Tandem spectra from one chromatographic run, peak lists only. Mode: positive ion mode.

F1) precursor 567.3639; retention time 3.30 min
strong (>30%): 133.084 178.112 195.129 229.154 321.023 329.730 357.218 360.723 363.177 375.199 437.734 492.305 545.320 564.353 564.813 565.311
medium (5-30%): 267.159 338.693

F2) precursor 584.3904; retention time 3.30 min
strong (>30%): 133.084 437.229 567.321 575.846 576.346 577.357 578.322 578.823 579.321
medium (5-30%): 113.059 173.077 181.050 349.187 350.190 525.287 567.836 576.847 581.276

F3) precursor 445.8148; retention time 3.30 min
strong (>30%): 428.265 428.769 436.774 437.276 439.252 439.752
medium (5-30%): 133.085 144.077 177.112 205.086 239.152 240.114 254.146 276.164 296.702 407.173 417.224 437.777

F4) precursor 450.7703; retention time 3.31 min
strong (>30%): 133.087 236.102 258.204 267.142 318.062 320.186 329.066 416.383 427.870 439.256 439.758 447.767 448.270 448.769 449.214
medium (5-30%): 226.111 227.128 302.822

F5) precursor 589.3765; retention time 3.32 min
strong (>30%): 133.085 578.322 578.816 586.832 587.340
medium (5-30%): 111.044 177.111 287.158 365.137 375.196 393.206 514.304 525.291 569.305 579.318 586.308 586.629 587.841

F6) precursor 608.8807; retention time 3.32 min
strong (>30%): 133.085 261.129 597.856 598.361 598.860 600.335 600.837 606.371 606.873
medium (5-30%): 199.094 283.182 305.156 365.141 373.230 393.208 437.230 601.341 607.377

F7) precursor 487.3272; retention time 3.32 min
strong (>30%): 478.784 479.287 481.261 481.765
medium (5-30%): 131.072 133.086 227.111 262.161 274.145 393.214 415.147 435.226 438.229 448.246 470.270 479.784 480.294 482.280

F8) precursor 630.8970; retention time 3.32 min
strong (>30%): 133.084 437.233 481.263 619.876 620.368 628.385 628.885 629.384
medium (5-30%): 221.141 283.172 317.138 331.172 349.185 525.290 612.363 622.344 622.840 623.355

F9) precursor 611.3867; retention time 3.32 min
strong (>30%): 600.339 600.834 608.846 609.349 609.849
medium (5-30%): 133.088 192.075 261.129 267.121 305.161 349.185 393.210 437.237 481.265 521.264 525.288 601.339 608.319

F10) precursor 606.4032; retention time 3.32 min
strong (>30%): 133.086 305.155 349.180 437.234 589.343 597.858 598.357 598.859 600.337 600.837 601.338
medium (5-30%): 177.115 243.123 261.134 365.137 393.211 586.305 599.358

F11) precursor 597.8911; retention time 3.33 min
strong (>30%): 589.343 589.846
medium (5-30%): 133.084 134.089 137.059 151.041 177.113 195.123 239.147 265.146 283.154 300.078 300.205 313.095 393.205 403.171 481.254 590.347

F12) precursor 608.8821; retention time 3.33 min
strong (>30%): 597.857 598.353 600.335 600.836 601.338 606.372 606.872 607.372
medium (5-30%): 133.086 261.131 349.180 437.237 481.270 586.808 589.347 590.339 598.858 607.275

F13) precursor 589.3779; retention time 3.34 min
strong (>30%): 99.044 123.081 133.085 155.066 177.110 199.092 221.078 221.134 283.177 327.200 337.097 393.208 514.309 567.832 578.814 586.811 587.340 587.836

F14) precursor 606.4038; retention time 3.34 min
strong (>30%): 437.238 589.340 597.857 598.357 598.864 600.336 600.843
medium (5-30%): 111.046 133.086 155.069 185.078 217.103 239.152 261.129 305.161 365.137 589.849 601.341

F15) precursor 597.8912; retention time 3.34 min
strong (>30%): 89.060 103.055 113.057 133.086 207.108 239.145 261.132 283.149 299.153 419.741 437.234 447.240 450.720 481.264 571.207 588.109 589.345 589.844

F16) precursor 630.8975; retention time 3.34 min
strong (>30%): 120.081 207.115 393.208 619.865 620.369 622.349 622.846 623.347 628.383 628.886 629.393
medium (5-30%): 133.086 199.095 331.190 425.135 565.274 612.354 623.870

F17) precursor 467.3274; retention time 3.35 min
strong (>30%): 458.788 459.291 461.267
medium (5-30%): 133.084 177.111 199.120 221.136 276.153 285.162 449.884 450.275 451.280 456.774 459.790 460.290 461.768 462.264 465.237

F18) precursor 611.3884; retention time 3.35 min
strong (>30%): 133.085 600.332 600.837 608.314 608.845 609.348
medium (5-30%): 111.047 199.094 305.160 327.201 393.211 437.236 470.271 481.253 547.268 589.349 589.839 609.845

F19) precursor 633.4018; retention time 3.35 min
strong (>30%): 349.181 622.350 630.333 630.858 631.362 631.863
medium (5-30%): 113.059 120.082 133.087 177.109 261.132 283.174 305.159 350.193 393.208 481.262 622.849 623.353

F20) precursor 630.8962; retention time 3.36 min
strong (>30%): 133.086 619.867 620.372 622.351 622.846 628.381 628.885 629.386
medium (5-30%): 177.115 261.129 305.160 349.185 393.211 437.236 608.316 611.350 620.866 623.354

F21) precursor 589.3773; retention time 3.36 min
strong (>30%): 120.084 237.099 249.063 256.011 261.103 267.152 323.096 333.198 339.202 365.132 381.219 405.170 495.734 501.283 574.500 578.802 587.342 587.843

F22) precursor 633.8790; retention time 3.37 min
strong (>30%): 622.348 622.850 630.860 631.358 631.862
medium (5-30%): 133.086 261.129 277.099 305.159 349.188 365.132 393.216 437.236 481.268 623.355 623.859 630.327 632.361

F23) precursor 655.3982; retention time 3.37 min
strong (>30%): 652.873 653.378 653.874
medium (5-30%): 127.072 133.088 185.166 213.161 239.150 251.123 305.158 333.136 349.181 433.215 437.232 644.360 644.857 645.363 652.349

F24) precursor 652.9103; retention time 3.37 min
strong (>30%): 393.209 641.887 644.356 644.870 650.399 650.897 651.395
medium (5-30%): 133.088 177.113 217.105 261.129 327.202 337.104 368.226 437.231 526.298 651.310 651.352

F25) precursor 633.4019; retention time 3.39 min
strong (>30%): 622.349 630.860 631.361
medium (5-30%): 111.042 133.085 177.114 243.119 265.167 349.180 437.239 448.263 459.215 536.801 580.828 622.850 623.349 630.330 631.866

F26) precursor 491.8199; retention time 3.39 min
strong (>30%): 480.802 481.303 483.280 483.778 489.315 489.812
medium (5-30%): 133.084 177.111 210.118 261.094 274.184 450.222 455.268 472.293 472.789 481.259 481.804 484.282

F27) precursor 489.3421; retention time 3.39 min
strong (>30%): 133.088 480.801 481.298 483.279 483.786
medium (5-30%): 166.085 177.113 243.152 249.132 261.110 262.126 304.124 445.543 459.273 472.288 472.790 481.263 481.804

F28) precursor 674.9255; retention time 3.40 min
strong (>30%): 133.085 437.234 663.900 672.410 672.914 673.413
medium (5-30%): 177.112 221.140 327.198 351.189 365.136 481.266 492.817 664.394 664.899 666.369 666.879 667.370

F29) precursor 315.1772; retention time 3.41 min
strong (>30%): 279.138
medium (5-30%): 105.032 107.046 115.052 132.059 149.059 150.061 211.074 225.089 237.090 280.141 297.148
weak (<5%): 129.070 131.051 145.064 161.096 162.103 199.076

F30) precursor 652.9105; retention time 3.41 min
strong (>30%): 641.883 642.392 650.398 650.900
medium (5-30%): 133.086 177.110 305.159 337.103 337.135 349.184 437.236 525.289 633.371 642.887 644.359 644.860 645.863 651.396

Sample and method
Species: Homo sapiens
Mass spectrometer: maXis
This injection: material: skin swab
Dataset: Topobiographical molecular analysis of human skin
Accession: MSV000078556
